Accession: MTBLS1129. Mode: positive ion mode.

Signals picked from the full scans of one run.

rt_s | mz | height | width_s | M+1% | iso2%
520 | 234.040 | 2.2e4 | 150 | - | -
525 | 338.342 | 3.9e5 | 3 | 18 | 2
540 | 284.296 | 2.2e4 | 2 | - | -
540 | 209.202 | 2.0e4 | 3 | - | -
541 | 147.931 | 2.2e4 | 59 | - | -
542 | 149.931 | 2.1e4 | 61 | - | -
600 | 209.202 | 2.4e4 | 1 | - | -
634 | 102.128 | 3.1e4 | 6 | 7 | -
635 | 144.984 | 1.9e6 | 2 | 3 | 44
635 | 103.956 | 1.1e6 | 2 | 1 | 41
635 | 493.312 | 9.1e4 | 3 | 24 | -
635 | 537.342 | 8.9e4 | 2 | 22 | -
635 | 449.289 | 7.5e4 | 3 | 22 | 3
635 | 581.367 | 7.4e4 | 2 | 27 | -
635 | 413.266 | 6.7e4 | 2 | 21 | -
635 | 405.261 | 5.1e4 | 3 | 21 | -
635 | 625.391 | 5.0e4 | 2 | 28 | -
635 | 118.122 | 3.6e4 | 6 | - | -
635 | 147.104 | 3.5e4 | 2 | - | -
635 | 669.416 | 2.9e4 | 2 | 30 | -
635 | 106.059 | 2.5e4 | 1 | - | -
635 | 361.235 | 2.2e4 | 3 | - | -
635 | 124.088 | 3.6e5 | 6 | - | -
635 | 165.114 | 3.4e4 | 2 | - | -
635 | 158.964 | 3.2e4 | 3 | 3 | -
635 | 125.084 | 2.6e4 | 172 | - | -
636 | 850.552 | 4.0e5 | 1 | 36 | 10
636 | 876.569 | 1.4e5 | 1 | 10 | -
636 | 848.540 | 1.4e5 | 1 | 36 | -
636 | 247.167 | 1.3e5 | 1 | - | -
636 | 878.582 | 1.1e5 | 1 | 32 | -
636 | 824.548 | 7.6e4 | 1 | - | -
636 | 349.184 | 7.3e4 | 2 | 12 | -
636 | 230.141 | 7.3e4 | 5 | - | -
636 | 305.157 | 4.5e4 | 2 | - | -
636 | 874.553 | 4.4e4 | 1 | - | -
636 | 782.565 | 2.4e6 | 2 | 36 | 30
636 | 808.582 | 1.1e6 | 2 | 34 | -
636 | 810.596 | 8.8e5 | 2 | 28 | 10
636 | 780.552 | 8.8e5 | 2 | 35 | -
636 | 806.566 | 3.8e5 | 2 | 36 | -
636 | 768.574 | 2.0e5 | 2 | 25 | -
636 | 754.537 | 1.5e5 | 2 | 20 | 45
636 | 794.584 | 1.4e5 | 2 | 28 | 49
636 | 798.541 | 1.3e5 | 1 | - | -
636 | 725.554 | 1.2e5 | 1 | - | -
636 | 832.578 | 1.0e5 | 1 | 32 | -
636 | 782.851 | 8.3e4 | 1 | - | -
636 | 727.569 | 7.3e4 | 1 | - | -
636 | 836.610 | 6.5e4 | 2 | 35 | 23
636 | 804.555 | 6.1e4 | 2 | 34 | -
636 | 834.595 | 5.6e4 | 2 | - | -
636 | 261.130 | 3.0e4 | 3 | - | -
636 | 723.495 | 2.7e4 | 2 | - | -
636 | 764.546 | 2.5e4 | 2 | 57 | -
636 | 437.236 | 2.0e4 | 2 | - | -
636 | 214.918 | 3.6e5 | 2 | - | -
636 | 785.584 | 2.2e5 | 2 | - | -
636 | 772.597 | 1.8e5 | 2 | - | -
636 | 760.863 | 1.4e5 | 2 | - | -
636 | 239.966 | 6.8e4 | 2 | - | -
636 | 344.875 | 5.4e4 | 1 | - | -
636 | 232.927 | 4.6e4 | 2 | - | -
636 | 474.833 | 4.4e4 | 1 | - | -
636 | 742.560 | 4.2e4 | 2 | - | -
636 | 728.560 | 4.0e4 | 2 | - | -
636 | 844.534 | 3.9e4 | 2 | 39 | -
636 | 273.917 | 3.7e4 | 2 | - | -
636 | 198.940 | 3.7e4 | 2 | - | -
636 | 724.519 | 3.6e4 | 2 | - | -
636 | 778.552 | 3.4e4 | 2 | 59 | -
636 | 779.557 | 3.2e4 | 1 | 66 | -
636 | 830.560 | 2.8e4 | 2 | - | -
636 | 793.070 | 2.2e4 | 2 | 74 | -
636 | 385.902 | 1.9e4 | 1 | - | -
636 | 760.586 | 4.3e6 | 2 | 33 | 7
636 | 786.600 | 1.7e6 | 2 | 35 | -
636 | 758.567 | 1.5e6 | 2 | 32 | -
636 | 788.614 | 9.8e5 | 2 | 36 | 6
636 | 746.587 | 3.2e5 | 2 | 35 | 11
636 | 399.768 | 3.1e5 | 2 | 40 | -
636 | 732.555 | 2.4e5 | 2 | 30 | -
636 | 703.572 | 2.2e5 | 2 | 41 | -
636 | 478.330 | 1.9e5 | 2 | 23 | -
636 | 734.566 | 1.6e5 | 2 | 29 | -
636 | 705.590 | 1.5e5 | 2 | 34 | 6
636 | 412.778 | 1.3e5 | 2 | 43 | -
636 | 744.577 | 1.2e5 | 2 | - | -
636 | 398.762 | 1.2e5 | 2 | 43 | -
636 | 504.344 | 9.6e4 | 2 | 24 | -
636 | 814.634 | 9.4e4 | 2 | 39 | -
636 | 774.610 | 8.8e4 | 2 | 34 | -
636 | 413.786 | 8.1e4 | 2 | 44 | -
636 | 813.684 | 7.9e4 | 2 | - | -
636 | 773.613 | 6.3e4 | 2 | - | -
636 | 702.542 | 6.1e4 | 2 | - | -
636 | 506.359 | 5.6e4 | 2 | 29 | -
636 | 411.770 | 5.5e4 | 2 | 41 | -
636 | 371.263 | 5.4e4 | 2 | 47 | -
636 | 392.778 | 5.3e4 | 2 | 37 | -
